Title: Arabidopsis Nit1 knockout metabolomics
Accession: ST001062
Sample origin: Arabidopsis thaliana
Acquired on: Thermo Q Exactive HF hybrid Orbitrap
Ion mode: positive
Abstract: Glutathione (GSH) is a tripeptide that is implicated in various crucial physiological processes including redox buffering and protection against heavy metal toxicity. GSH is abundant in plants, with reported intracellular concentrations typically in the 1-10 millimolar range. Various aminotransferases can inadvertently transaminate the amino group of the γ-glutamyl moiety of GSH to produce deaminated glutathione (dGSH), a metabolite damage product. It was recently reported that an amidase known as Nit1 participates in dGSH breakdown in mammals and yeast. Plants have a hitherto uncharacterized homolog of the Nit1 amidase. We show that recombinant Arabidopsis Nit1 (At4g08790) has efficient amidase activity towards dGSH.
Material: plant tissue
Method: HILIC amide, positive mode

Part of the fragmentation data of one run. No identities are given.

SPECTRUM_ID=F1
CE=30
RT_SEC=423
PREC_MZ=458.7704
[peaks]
122.9246 (rel. 999)
206.8861 (rel. 538)
290.8483 (rel. 47)

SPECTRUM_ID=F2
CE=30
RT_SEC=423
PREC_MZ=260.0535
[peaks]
74.0241 (rel. 41)
131.0899 (rel. 61)
146.0836 (rel. 38)
247.8733 (rel. 41)
260.0532 (rel. 999)

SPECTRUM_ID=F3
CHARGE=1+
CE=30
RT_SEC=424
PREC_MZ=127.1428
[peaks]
66.1156 (rel. 64)
68.1296 (rel. 173)
127.1429 (rel. 999)

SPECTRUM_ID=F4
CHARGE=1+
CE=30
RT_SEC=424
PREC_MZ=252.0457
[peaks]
72.0806 (rel. 999)
102.0547 (rel. 871)
172.8535 (rel. 857)
175.7820 (rel. 882)

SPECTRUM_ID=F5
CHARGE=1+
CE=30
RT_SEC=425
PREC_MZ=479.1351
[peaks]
116.1347 (rel. 18)
208.0143 (rel. 16)
435.1447 (rel. 186)
479.1362 (rel. 999)

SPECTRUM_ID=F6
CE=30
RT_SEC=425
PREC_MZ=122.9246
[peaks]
66.2555 (rel. 405)
80.0495 (rel. 999)
82.4034 (rel. 400)

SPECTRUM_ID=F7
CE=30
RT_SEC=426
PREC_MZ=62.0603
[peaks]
62.0603 (rel. 999)

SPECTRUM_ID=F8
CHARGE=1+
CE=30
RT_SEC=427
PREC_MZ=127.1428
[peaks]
66.1156 (rel. 71)
68.1296 (rel. 178)
127.1428 (rel. 999)

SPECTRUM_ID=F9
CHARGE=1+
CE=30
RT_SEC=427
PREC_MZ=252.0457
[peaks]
62.0601 (rel. 593)
90.0550 (rel. 999)
235.7523 (rel. 485)

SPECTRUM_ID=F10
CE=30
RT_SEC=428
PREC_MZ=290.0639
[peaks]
85.0503 (rel. 73)
128.0702 (rel. 76)
178.8495 (rel. 74)
290.0638 (rel. 999)

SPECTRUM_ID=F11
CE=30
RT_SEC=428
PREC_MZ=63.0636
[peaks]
60.3217 (rel. 19)
63.0636 (rel. 999)

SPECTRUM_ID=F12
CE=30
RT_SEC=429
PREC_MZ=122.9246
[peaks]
80.0495 (rel. 999)
96.0445 (rel. 281)
